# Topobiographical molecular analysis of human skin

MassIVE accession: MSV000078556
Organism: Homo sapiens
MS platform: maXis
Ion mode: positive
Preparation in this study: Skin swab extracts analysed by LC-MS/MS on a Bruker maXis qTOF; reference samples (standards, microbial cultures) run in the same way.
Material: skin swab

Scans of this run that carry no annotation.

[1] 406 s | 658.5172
133.0835 9
175.0958 5
177.1121 9
183.2072 6
221.1333 5
283.2628 31
284.2627 5
315.2802 5
353.2163 6
393.2242 5
459.2738 7
597.4647 5
641.4848 32
642.4835 12
647.0105 6
651.4251 5
656.0583 5
658.5084 100

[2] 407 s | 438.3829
131.0709 4
133.0843 20
134.0841 5
151.0965 5
177.1084 31
183.2105 6
195.1214 6
239.1466 100
240.1511 13
271.2554 4
313.6687 3
355.2789 36
356.2859 15
357.2886 3
421.3500 70
422.3565 20
423.3445 4
438.3805 5

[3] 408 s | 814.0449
99.0447 7
133.0849 15
239.1491 5
239.2355 5
255.2301 9
283.2628 100
284.2652 22
285.2682 6
311.2962 5
331.1721 6
393.2066 5
525.2944 6
569.3165 5
805.0183 5
805.5223 6
811.5161 9
812.0073 5
814.0397 48

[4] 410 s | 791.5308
113.0600 5
133.0847 14
177.1108 6
199.0946 8
283.2620 100
284.2655 21
285.2662 3
305.1524 6
349.1819 7
375.1974 5
481.2632 4
525.2875 10
543.3791 3
708.9294 3
783.0111 10
783.4937 5
784.0068 6
791.5225 82

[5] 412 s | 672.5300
133.0882 9
173.1515 9
221.1354 8
231.1958 16
232.1959 7
234.1802 8
283.2614 29
284.2645 9
331.1970 9
346.2415 7
419.2275 8
582.6880 8
627.7021 8
655.5033 13
656.4933 13
657.5098 7
670.7919 8
672.5231 100

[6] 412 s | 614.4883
133.0849 14
141.1117 7
161.0641 5
177.1090 8
178.1158 5
221.1381 17
265.1625 5
283.2618 17
284.2695 5
315.2861 5
415.2494 31
416.2547 7
597.4551 36
598.4639 22
599.4696 5
606.9131 5
612.3604 7
614.4827 100

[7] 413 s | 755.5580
133.0871 20
146.0933 12
157.1220 28
177.1112 12
195.1201 11
215.1627 22
216.1671 9
233.0680 10
239.2418 9
283.1707 10
283.2618 100
284.2654 33
285.2665 11
375.1976 9
751.5058 9
752.4573 34
752.9514 66
753.4604 19

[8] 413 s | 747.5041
133.0848 16
155.0668 4
177.1098 7
239.1452 5
283.2616 100
284.2644 23
287.1350 4
331.1747 5
437.2293 4
507.2686 4
708.4324 6
708.9180 4
738.9825 7
739.4788 5
739.9890 5
741.4716 7
745.3980 4
747.4983 89

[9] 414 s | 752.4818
124.0790 5
133.0849 15
177.1105 4
261.1299 4
283.2616 100
284.2653 17
285.2673 6
331.2502 5
739.9848 4
741.4601 6
741.9574 8
742.4614 5
748.5024 8
748.9960 6
749.4517 7
749.9752 69
750.4774 54
750.9758 29

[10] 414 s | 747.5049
133.0844 21
195.1254 8
239.2335 4
265.1622 5
283.1744 4
283.2613 100
284.2631 16
287.1469 7
375.2040 6
393.2031 5
437.2307 5
641.3840 5
733.5049 4
738.9759 7
739.4830 9
741.4752 15
744.4032 4
747.4956 96

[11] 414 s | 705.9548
133.0846 20
177.1097 11
243.1228 12
283.2615 100
284.2671 28
285.2670 13
365.1353 22
383.1827 14
694.9473 11
695.4662 9
697.4307 9
697.9421 10
698.4548 10
702.5317 23
703.4691 53
703.5320 22
703.9718 45
705.9481 58

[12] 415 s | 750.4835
133.0853 9
144.0744 4
199.0947 4
239.1507 5
283.2621 100
284.2642 26
393.2112 5
631.4581 5
708.4255 4
708.9258 4
738.9835 8
739.4879 8
741.4622 6
746.5640 10
747.4976 34
747.9962 32
748.4994 22
750.4759 60

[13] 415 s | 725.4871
133.0852 13
199.0963 5
243.1220 8
283.2610 100
284.2640 16
286.2666 5
311.2926 6
437.2338 10
463.2567 6
481.2636 5
686.4097 8
716.9644 8
717.4723 6
719.4783 6
719.9476 6
720.4393 6
723.4735 8
725.4851 48

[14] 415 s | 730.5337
133.0860 14
177.1096 12
239.1488 8
255.2313 48
256.2338 18
283.2620 100
284.2660 29
287.1458 9
309.1844 7
331.1651 7
713.5038 8
719.4464 28
719.9533 12
720.4499 7
727.9594 23
728.4685 18
728.9651 13
730.5296 46

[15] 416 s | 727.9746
99.0428 5
133.0837 12
221.1335 5
255.2304 43
256.2329 12
283.2617 100
284.2648 24
285.2708 4
287.1514 5
551.3064 4
686.4000 5
716.9628 7
717.4614 7
719.4540 4
719.9526 5
725.4849 37
725.9832 35
727.9639 80

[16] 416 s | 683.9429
133.0832 13
177.1103 7
239.8303 6
255.2320 54
256.2349 9
283.2617 100
284.2691 20
365.1280 7
672.9438 6
672.9976 7
673.4415 10
673.9351 9
675.4166 12
675.9228 8
680.4897 14
681.4605 29
681.9572 35
683.9348 42

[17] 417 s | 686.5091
133.0843 17
217.1052 11
221.1344 10
233.0697 11
255.2304 86
256.2299 16
283.2606 100
284.2621 32
287.1541 12
309.2758 21
393.2046 10
459.2748 11
669.4706 11
675.4249 30
675.9201 20
683.9435 15
684.4385 13
684.9407 17

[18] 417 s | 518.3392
133.0855 15
166.0935 12
175.1295 16
177.0908 11
210.1238 10
215.1655 10
233.1750 13
239.1516 20
271.2636 12
281.2437 10
283.2651 18
421.3514 100
422.3556 23
423.3622 16
438.3733 40
439.2194 10
439.3751 18
515.3932 10

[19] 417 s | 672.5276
115.0757 3
115.1099 12
117.0901 4
133.0842 3
173.1525 41
174.1567 7
176.1337 3
177.1147 3
231.1948 24
232.1957 3
233.1700 5
283.2630 9
289.2361 8
309.2809 4
347.2758 3
655.4987 13
656.5047 5
672.5244 100

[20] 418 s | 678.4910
105.0287 10
139.0736 9
146.0931 12
221.1381 14
283.2613 34
284.2626 16
297.1456 9
300.2002 10
311.2925 9
337.0975 14
365.1405 27
563.3657 10
579.4714 9
580.9800 9
626.3571 10
673.4628 21
673.9431 20
678.4844 100

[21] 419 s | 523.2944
117.0902 12
177.1697 9
201.1635 9
209.1523 10
233.1724 16
243.1514 11
245.1863 11
255.2283 25
327.1984 30
331.2127 9
338.6843 9
443.3330 100
444.3377 51
445.3323 13
509.4029 71
510.4008 15
521.2131 23
521.3142 13

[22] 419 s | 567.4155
173.1531 4
177.1141 5
188.1067 3
215.0372 3
221.1343 3
227.2287 5
232.1248 3
271.2632 5
310.3083 3
371.2288 7
424.7326 3
465.3820 4
487.3586 100
488.3652 33
489.3690 10
553.4354 25
554.4253 7
565.3695 4

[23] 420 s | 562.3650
124.0828 8
179.1068 8
188.1040 8
195.1021 7
281.2379 8
283.2601 8
284.2719 8
311.3001 8
329.2078 10
465.3777 77
466.3789 19
482.4021 100
483.4054 38
484.4002 11
487.3536 10
557.8909 7
559.3786 12
560.3923 8

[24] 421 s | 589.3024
133.0825 11
142.9372 9
220.8101 7
270.8285 6
283.2673 8
284.2611 6
311.2944 15
319.2250 6
353.9265 6
414.7531 6
457.2339 6
469.3493 7
507.2740 6
509.4080 12
510.4306 11
576.3698 6
587.3809 9
589.2971 100

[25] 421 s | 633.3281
124.0783 7
142.9391 12
186.1132 7
199.0934 7
239.2423 7
243.1203 11
265.0909 7
283.2624 14
283.3006 7
309.2722 9
466.3254 8
500.2458 8
513.3733 22
514.3839 15
554.4513 10
630.2422 31
631.3979 8
633.3235 100

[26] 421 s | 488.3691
95.0851 17
139.0807 20
159.9909 17
175.1115 20
175.1457 15
177.1326 16
205.1534 15
207.1373 15
227.1567 17
243.1483 16
265.1588 19
269.1265 16
273.2748 17
333.0475 17
382.2354 16
469.3270 18
486.3529 20
488.3647 100

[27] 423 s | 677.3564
133.0836 8
151.0354 5
195.0634 6
201.0987 5
239.0879 7
264.8386 5
265.1074 6
274.1795 5
283.2601 8
287.1472 8
333.2328 5
337.1100 7
365.1314 9
377.2597 6
557.4003 30
558.4026 11
675.4596 16
677.3504 100

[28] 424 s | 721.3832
133.0864 8
212.1375 7
221.1392 10
232.1270 6
243.1142 7
253.1290 7
265.1590 7
283.2614 13
287.1588 7
311.2903 9
312.2962 7
335.2101 6
343.8741 8
601.4284 45
602.4331 6
619.4264 6
620.4393 8
721.3745 100

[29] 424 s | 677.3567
166.0962 5
239.0831 7
265.1005 5
283.2632 8
311.3109 6
337.1005 10
365.1313 21
366.1372 5
415.2578 8
496.0971 5
557.4047 17
558.4054 8
576.4248 6
597.4634 6
657.3709 5
674.4889 5
675.4648 17
677.3519 100

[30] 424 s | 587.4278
117.0929 8
124.0807 8
131.0660 9
133.0835 21
146.0956 8
155.0951 8
287.1454 9
480.7933 9
509.3989 9
573.6099 9
576.3607 8
578.9125 18
579.4128 30
581.3976 18
581.8963 12
583.3648 10
585.4456 12
587.4238 100

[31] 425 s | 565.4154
133.0850 13
161.1148 5
177.1137 5
283.2762 6
350.2748 5
473.2642 5
514.3774 7
516.8511 5
517.3578 6
519.8197 5
537.8633 5
556.8986 21
557.3987 17
557.8997 13
559.3679 9
559.8696 5
562.3441 6
565.4096 100

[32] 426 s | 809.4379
157.1231 15
199.1246 9
283.2615 11
311.2939 16
353.2243 9
427.2199 16
471.3164 12
547.3340 11
689.4777 32
690.4828 17
708.4890 28
709.5090 14
710.4996 15
797.5574 10
807.4615 11
807.5223 16
807.5416 10
809.4263 100

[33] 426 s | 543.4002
124.0784 7
133.0853 5
177.1044 6
233.1807 6
257.1271 5
295.6877 4
339.7170 4
371.7875 4
437.3841 5
492.3709 6
494.8377 6
497.3184 7
534.8811 41
535.3870 21
535.8893 7
537.3544 15
541.4594 6
543.3950 100

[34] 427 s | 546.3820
102.0659 20
124.0851 12
133.0845 49
177.1130 17
265.1611 15
270.7076 12
305.7443 12
333.1835 12
497.2998 15
534.8826 35
535.3896 57
537.3627 24
537.8705 19
538.3931 20
543.3989 77
543.8953 100
544.3307 15
544.4004 31

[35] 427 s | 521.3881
133.0820 9
285.2802 9
295.6877 8
333.1900 8
414.7663 10
415.2619 9
428.2679 8
470.3450 10
473.3297 9
487.3371 8
512.8728 70
513.3707 27
513.8721 15
514.3605 8
515.3439 17
515.8509 9
519.2903 8
521.3834 100

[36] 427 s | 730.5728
109.0977 10
111.0438 11
137.1299 10
173.1483 17
175.0959 10
221.1324 17
231.1942 37
243.1515 11
286.6873 10
289.2305 11
311.2919 25
397.1954 14
427.2077 17
713.5307 14
713.5671 21
714.5256 10
727.4703 11
730.5643 100

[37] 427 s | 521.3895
102.0690 8
133.0834 6
221.1352 4
284.1411 3
406.7485 5
407.2574 5
470.3539 4
470.8557 5
480.1975 4
483.8493 5
512.8689 40
513.3697 34
513.8694 22
515.3518 22
515.8525 7
516.3516 7
519.3632 4
521.3841 100

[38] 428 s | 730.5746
115.1147 7
169.1127 4
173.1505 13
177.1141 4
199.1355 4
210.1123 4
217.1824 4
231.1943 8
283.2680 6
286.1622 4
289.2342 5
291.2201 5
407.2947 7
427.2013 5
526.8393 5
713.5449 10
714.5397 10
730.5662 100

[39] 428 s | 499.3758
102.0670 7
133.0834 11
159.1195 6
178.1263 7
329.3044 6
333.1835 7
392.7419 7
393.2477 7
395.2276 8
421.1873 8
448.8357 6
490.8571 73
491.3567 34
491.8642 14
493.3332 16
493.8354 23
497.3593 14
499.3715 100

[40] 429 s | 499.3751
133.0857 22
177.1107 5
188.0986 8
298.1681 7
359.2451 4
384.2344 7
392.7488 7
393.2502 6
450.8332 4
457.2058 6
482.3464 4
490.8565 82
491.3590 38
491.8617 16
493.3360 33
493.8400 15
497.3606 10
499.3709 100

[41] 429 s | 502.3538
133.0858 12
177.1124 16
199.1244 13
232.1290 13
329.3067 19
421.1895 18
439.1996 11
490.8570 50
491.3598 58
491.8552 20
493.3331 47
493.8424 32
494.3303 12
494.8411 14
499.3716 100
499.8723 57
500.3735 41
502.3494 74

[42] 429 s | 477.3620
133.0852 15
177.1106 13
285.2804 11
362.2183 9
370.7339 15
371.2409 12
373.2148 25
424.8173 9
460.3266 8
460.8337 8
468.8421 100
469.3469 73
469.8502 29
470.3509 10
471.3239 48
471.8211 36
472.3252 9
477.3557 90

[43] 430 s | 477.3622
124.0828 8
133.0853 21
208.1459 7
330.7477 8
362.2172 10
362.7232 7
370.7321 14
439.1538 7
460.3435 8
468.8454 100
469.3463 63
469.8481 29
470.3483 12
471.3227 59
471.8226 26
472.3190 8
475.3145 6
477.3586 85

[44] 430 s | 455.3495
133.0830 18
177.1091 10
276.1522 14
285.2762 11
305.7428 12
340.7127 10
348.7246 17
349.7202 10
419.2274 9
438.3154 14
446.8322 100
447.3314 70
447.8315 10
448.3488 10
449.3071 49
449.8095 15
450.3087 16
455.3440 36

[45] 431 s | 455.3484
133.0851 27
177.1083 8
230.1631 8
232.1260 12
340.2057 36
340.7029 11
348.7228 11
351.1936 20
418.3389 7
438.3212 8
446.8312 100
447.3298 73
447.8358 23
449.3093 80
449.8118 44
450.3203 9
453.3193 8
455.3449 79

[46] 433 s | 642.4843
115.1133 10
173.1548 15
194.0177 8
231.1915 19
233.1709 11
234.0734 8
283.2622 14
311.2925 48
312.2918 9
319.2061 8
327.1898 9
371.2298 9
400.2172 9
562.3674 11
563.3738 9
625.4420 9
639.4195 10
642.4765 100

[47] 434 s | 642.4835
117.0877 12
133.0863 18
173.1509 21
177.1095 9
183.1148 8
195.1187 13
203.1451 8
231.1946 18
283.2618 11
288.1770 10
308.1790 9
311.2900 56
312.2971 11
354.7312 8
371.2339 9
429.8780 9
623.2862 10
642.4774 100

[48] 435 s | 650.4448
89.0605 10
133.0851 16
283.2613 100
284.2660 40
311.2913 35
312.2898 15
337.1058 16
510.8224 11
525.2919 14
641.7435 11
641.9366 20
642.0793 10
643.3903 12
644.3947 11
647.4304 22
647.7568 25
648.0853 15
650.4357 84

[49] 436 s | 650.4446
133.0852 12
177.1100 10
283.2607 100
284.2657 29
285.2632 8
311.2931 22
312.2944 12
337.1034 30
641.7397 14
641.9259 14
642.0695 10
642.4268 10
643.3927 8
647.4185 22
647.7579 25
648.4288 8
648.7522 8
650.4398 74

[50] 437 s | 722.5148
95.0843 23
133.0846 64
177.1094 23
178.1077 36
188.0985 22
311.2973 67
312.2953 26
393.2102 25
409.2487 24
415.2392 26
496.3890 22
702.5379 27
711.4408 28
718.5659 31
718.9448 23
720.4357 25
720.9687 30
722.5144 100

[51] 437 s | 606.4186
99.0441 5
133.0846 5
177.1095 5
283.2616 84
284.2643 22
285.2716 5
311.2925 4
597.8983 14
598.0369 4
598.3978 7
598.8987 6
599.4253 4
600.3713 5
603.3961 5
603.7352 6
604.0621 4
604.4174 5
606.4131 100

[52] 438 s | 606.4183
133.0840 9
155.0681 6
221.1358 9
265.1646 5
283.1668 5
283.2611 92
284.2641 15
285.2693 6
311.2931 10
597.8969 18
598.3972 11
598.8985 7
599.3636 6
599.6971 5
600.3812 11
603.7203 7
604.0581 7
606.4119 100

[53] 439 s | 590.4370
133.0836 8
239.2296 6
252.1240 7
283.2608 51
284.2628 19
285.2643 5
311.2912 14
369.3007 6
391.1846 5
415.7701 6
437.2455 6
578.8686 6
579.8978 7
586.8755 11
587.3726 10
587.8718 6
588.3822 7
590.4323 100

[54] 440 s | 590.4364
142.0910 10
144.0767 8
177.1110 22
221.1373 14
267.2632 10
283.2609 73
284.2642 19
294.1579 9
311.2923 27
362.0138 8
393.2358 11
571.2405 9
578.3541 11
578.8766 11
579.3644 9
583.3691 9
587.3734 21
590.4319 100

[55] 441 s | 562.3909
111.0414 4
117.0881 4
133.0841 4
177.1098 7
233.1725 4
283.2606 100
284.2660 26
311.2931 5
347.1674 4
407.2883 4
553.6817 5
553.8718 20
554.3730 14
554.8737 6
556.3502 18
556.8515 8
557.3502 10
562.3864 77

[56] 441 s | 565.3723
111.0430 6
221.1411 5
243.1668 5
283.2617 100
284.2644 17
285.2702 6
311.2896 6
509.1878 5
553.8769 16
554.3697 10
554.8692 7
555.8945 9
556.3471 13
557.3552 7
562.3838 40
562.8873 46
563.3940 18
565.3672 31

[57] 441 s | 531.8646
102.0670 6
118.0197 7
175.1378 6
215.1392 6
265.1556 8
283.2611 100
284.2672 15
292.1869 6
307.6765 6
329.6889 5
359.7100 6
452.3904 24
459.3066 6
524.3506 6
528.8236 9
529.3530 14
529.8280 6
531.8584 23

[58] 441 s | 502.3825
101.0605 4
105.0328 4
117.0917 6
133.0886 6
134.0853 5
135.0817 7
141.1139 4
159.1033 4
177.1088 5
222.1445 4
283.2608 37
284.2637 7
309.1989 4
331.1831 4
482.4049 4
483.3582 4
499.4309 4
502.3781 100

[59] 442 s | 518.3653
99.0422 6
133.0860 7
177.0875 3
239.1448 3
283.2611 100
284.2641 22
347.1633 3
509.8468 47
510.3497 23
510.8497 12
511.8684 3
512.3224 29
512.8283 17
513.8365 3
515.2620 12
516.2609 7
516.3582 3
518.3608 61

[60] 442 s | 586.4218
133.0844 9
177.1117 9
283.2613 79
284.2637 15
311.2912 20
312.2922 4
333.1786 3
377.2123 5
482.4421 3
577.9008 15
578.4020 6
580.3850 4
582.7258 5
583.3878 5
583.8945 7
584.4037 7
584.4739 6
586.4151 100
